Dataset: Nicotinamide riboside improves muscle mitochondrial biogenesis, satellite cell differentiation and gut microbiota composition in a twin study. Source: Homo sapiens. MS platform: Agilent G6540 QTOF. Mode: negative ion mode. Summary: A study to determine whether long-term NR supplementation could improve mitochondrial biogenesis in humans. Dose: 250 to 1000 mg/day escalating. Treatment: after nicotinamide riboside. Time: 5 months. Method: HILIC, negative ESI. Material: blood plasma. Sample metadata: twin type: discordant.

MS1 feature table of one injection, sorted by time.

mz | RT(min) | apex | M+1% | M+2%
603.006 | 11.28 | 1.1e3 | - | -
577.000 | 11.28 | 1.0e3 | - | -
594.999 | 11.28 | 9.3e2 | - | -
865.004 | 11.28 | 9.2e2 | - | -
621.004 | 11.28 | 9.2e2 | - | -
835.002 | 11.28 | 9.2e2 | - | -
745.007 | 11.28 | 8.9e2 | - | -
839.005 | 11.28 | 8.3e2 | - | -
847.011 | 11.28 | 8.0e2 | - | -
927.008 | 11.28 | 7.9e2 | - | -
677.003 | 11.29 | 1.2e3 | - | -
410.993 | 11.29 | 1.1e3 | - | -
973.009 | 11.29 | 8.0e2 | - | -
262.991 | 11.30 | 1.1e3 | - | -
553.003 | 11.30 | 9.6e2 | - | -
316.988 | 11.30 | 9.1e2 | - | -
777.003 | 11.30 | 9.0e2 | - | -
793.006 | 11.30 | 8.2e2 | - | -
436.996 | 11.31 | 1.2e3 | - | -
574.998 | 11.31 | 1.1e3 | - | -
791.006 | 11.31 | 9.7e2 | - | -
689.009 | 11.31 | 9.6e2 | - | -
192.991 | 11.31 | 8.7e2 | - | -
570.998 | 11.32 | 1.2e3 | - | -
694.999 | 11.32 | 1.1e3 | - | -
304.991 | 11.32 | 1.1e3 | - | -
360.991 | 11.32 | 9.4e2 | - | -
789.006 | 11.32 | 9.3e2 | - | -
903.004 | 11.32 | 9.3e2 | - | -
516.998 | 11.33 | 1.2e3 | - | -
528.999 | 11.33 | 1.2e3 | - | -
767.005 | 11.33 | 1.1e3 | - | -
509.000 | 11.33 | 1.1e3 | - | -
827.005 | 11.33 | 1.0e3 | - | -
685.001 | 11.33 | 1.0e3 | - | -
250.994 | 11.33 | 1.0e3 | - | -
937.005 | 11.33 | 7.8e2 | - | -
338.996 | 11.34 | 1.2e3 | - | -
531.000 | 11.34 | 1.2e3 | - | -
366.991 | 11.34 | 9.8e2 | - | -
248.997 | 11.34 | 9.5e2 | - | -
399.002 | 11.34 | 9.4e2 | - | -
887.009 | 11.34 | 8.8e2 | - | -
288.994 | 11.34 | 7.9e2 | - | -
272.996 | 11.34 | 7.8e2 | - | -
420.996 | 11.35 | 1.2e3 | - | -
731.001 | 11.35 | 1.0e3 | - | -
861.005 | 11.35 | 8.6e2 | - | -
414.994 | 11.36 | 1.1e3 | - | -
454.995 | 11.36 | 1.1e3 | - | -
590.997 | 11.36 | 1.0e3 | - | -
552.994 | 11.36 | 1.0e3 | - | -
629.008 | 11.36 | 1.0e3 | - | -
707.002 | 11.36 | 1.0e3 | - | -
330.986 | 11.36 | 9.7e2 | - | -
881.007 | 11.36 | 9.1e2 | - | -
743.010 | 11.36 | 8.9e2 | - | -
462.990 | 11.36 | 8.9e2 | - | -
957.010 | 11.36 | 7.8e2 | - | -
636.998 | 11.37 | 1.2e3 | - | -
620.995 | 11.37 | 1.2e3 | - | -
683.003 | 11.37 | 1.1e3 | - | -
613.000 | 11.37 | 1.1e3 | - | -
380.992 | 11.37 | 1.1e3 | - | -
354.992 | 11.37 | 1.1e3 | - | -
330.994 | 11.37 | 1.0e3 | - | -
403.000 | 11.37 | 1.0e3 | - | -
240.993 | 11.37 | 9.7e2 | - | -
771.006 | 11.37 | 9.6e2 | - | -
744.991 | 11.37 | 9.2e2 | - | -
893.003 | 11.37 | 7.8e2 | - | -
879.007 | 11.37 | 7.7e2 | - | -
500.992 | 11.38 | 1.2e3 | - | -
302.992 | 11.38 | 1.0e3 | - | -
650.995 | 11.38 | 1.0e3 | - | -
649.001 | 11.38 | 9.7e2 | - | -
678.995 | 11.38 | 8.9e2 | - | -
963.006 | 11.38 | 8.4e2 | - | -
719.005 | 11.39 | 1.2e3 | - | -
571.001 | 11.39 | 1.1e3 | - | -
354.999 | 11.39 | 1.0e3 | - | -
320.999 | 11.39 | 9.3e2 | - | -
851.011 | 11.39 | 9.2e2 | - | -
310.994 | 11.39 | 9.2e2 | - | -
845.001 | 11.39 | 8.8e2 | - | -
945.004 | 11.39 | 8.6e2 | - | -
799.006 | 11.39 | 8.4e2 | - | -
623.004 | 11.40 | 1.1e3 | - | -
727.003 | 11.40 | 1.0e3 | - | -
256.987 | 11.41 | 1.1e3 | - | -
448.993 | 11.41 | 1.1e3 | - | -
588.996 | 11.41 | 1.1e3 | - | -
619.006 | 11.41 | 9.4e2 | - | -
811.005 | 11.41 | 9.3e2 | - | -
829.005 | 11.41 | 9.2e2 | - | -
803.013 | 11.41 | 9.0e2 | - | -
853.006 | 11.41 | 8.6e2 | - | -
745.000 | 11.42 | 1.1e3 | - | -
312.991 | 11.42 | 1.1e3 | - | -
338.992 | 11.42 | 1.1e3 | - | -
388.990 | 11.42 | 1.0e3 | - | -
336.989 | 11.42 | 9.6e2 | - | -
807.001 | 11.42 | 8.6e2 | - | -
889.008 | 11.42 | 8.4e2 | - | -
923.009 | 11.42 | 8.1e2 | - | -
348.999 | 11.42 | 8.0e2 | - | -
284.995 | 11.42 | 7.9e2 | - | -
597.001 | 11.43 | 1.2e3 | - | -
663.002 | 11.43 | 1.1e3 | - | -
448.999 | 11.43 | 1.1e3 | - | -
793.005 | 11.44 | 1.1e3 | - | -
434.997 | 11.44 | 1.1e3 | - | -
841.007 | 11.44 | 1.1e3 | - | -
488.991 | 11.44 | 1.1e3 | - | -
598.992 | 11.44 | 1.1e3 | - | -
628.999 | 11.44 | 1.1e3 | - | -
442.992 | 11.44 | 1.0e3 | - | -
291.006 | 11.44 | 8.2e2 | - | -
572.997 | 11.45 | 1.2e3 | - | -
500.990 | 11.45 | 1.2e3 | - | -
769.003 | 11.45 | 1.1e3 | - | -
410.997 | 11.45 | 1.1e3 | - | -
606.998 | 11.45 | 9.4e2 | - | -
328.991 | 11.45 | 8.9e2 | - | -
859.004 | 11.45 | 8.1e2 | - | -
837.007 | 11.45 | 8.0e2 | - | -
502.997 | 11.46 | 1.2e3 | - | -
274.995 | 11.46 | 1.2e3 | - | -
480.996 | 11.46 | 1.2e3 | - | -
278.991 | 11.46 | 1.0e3 | - | -
556.996 | 11.46 | 9.8e2 | - | -
586.995 | 11.46 | 9.1e2 | - | -
751.004 | 11.47 | 1.1e3 | - | -
542.998 | 11.47 | 1.1e3 | - | -
298.997 | 11.47 | 1.1e3 | - | -
559.002 | 11.47 | 1.0e3 | - | -
430.990 | 11.47 | 1.0e3 | - | -
653.002 | 11.47 | 9.8e2 | - | -
528.993 | 11.47 | 9.8e2 | - | -
843.004 | 11.47 | 9.7e2 | - | -
659.007 | 11.47 | 9.6e2 | - | -
687.000 | 11.47 | 9.3e2 | - | -
288.994 | 11.47 | 8.9e2 | - | -
661.004 | 11.47 | 8.5e2 | - | -
630.996 | 11.47 | 7.9e2 | - | -
446.995 | 11.48 | 1.1e3 | - | -
787.005 | 11.48 | 1.1e3 | - | -
595.001 | 11.48 | 1.1e3 | - | -
464.994 | 11.48 | 1.1e3 | - | -
773.005 | 11.48 | 1.0e3 | - | -
825.007 | 11.48 | 9.8e2 | - | -
697.006 | 11.48 | 9.6e2 | - | -
742.999 | 11.48 | 8.9e2 | - | -
913.010 | 11.48 | 8.2e2 | - | -
721.000 | 11.49 | 1.1e3 | - | -
715.000 | 11.49 | 1.0e3 | - | -
733.007 | 11.49 | 1.0e3 | - | -
871.004 | 11.49 | 8.0e2 | - | -
352.989 | 11.50 | 1.2e3 | - | -
781.004 | 11.50 | 1.2e3 | - | -
599.002 | 11.50 | 1.2e3 | - | -
342.991 | 11.50 | 1.2e3 | - | -
340.995 | 11.50 | 1.1e3 | - | -
688.996 | 11.50 | 1.1e3 | - | -
749.001 | 11.50 | 1.0e3 | - | -
735.003 | 11.50 | 1.0e3 | - | -
703.004 | 11.50 | 1.0e3 | - | -
662.999 | 11.50 | 9.7e2 | - | -
836.996 | 11.50 | 9.1e2 | - | -
991.012 | 11.50 | 8.4e2 | - | -
520.997 | 11.51 | 1.2e3 | - | -
236.981 | 11.51 | 1.1e3 | - | -
448.991 | 11.51 | 1.1e3 | - | -
380.995 | 11.51 | 1.1e3 | - | -
414.999 | 11.51 | 1.1e3 | - | -
402.998 | 11.51 | 1.0e3 | - | -
360.992 | 11.51 | 1.0e3 | - | -
672.994 | 11.51 | 9.6e2 | - | -
815.002 | 11.51 | 9.6e2 | - | -
634.999 | 11.51 | 9.5e2 | - | -
939.002 | 11.51 | 8.7e2 | - | -
895.003 | 11.51 | 8.2e2 | - | -
272.997 | 11.52 | 9.8e2 | - | -
682.994 | 11.52 | 8.6e2 | - | -
776.990 | 11.52 | 8.2e2 | - | -
659.001 | 11.53 | 1.1e3 | - | -
783.004 | 11.53 | 9.3e2 | - | -
716.998 | 11.53 | 8.9e2 | - | -
246.983 | 11.53 | 8.1e2 | - | -
274.991 | 11.53 | 8.0e2 | - | -
935.008 | 11.53 | 8.0e2 | - | -
931.010 | 11.53 | 8.0e2 | - | -
869.003 | 11.54 | 9.4e2 | - | -
811.001 | 11.54 | 8.0e2 | - | -
761.004 | 11.55 | 1.2e3 | - | -
801.011 | 11.55 | 1.1e3 | - | -
552.997 | 11.55 | 1.0e3 | - | -
460.988 | 11.55 | 1.0e3 | - | -
647.005 | 11.55 | 9.4e2 | - | -
780.997 | 11.55 | 9.2e2 | - | -
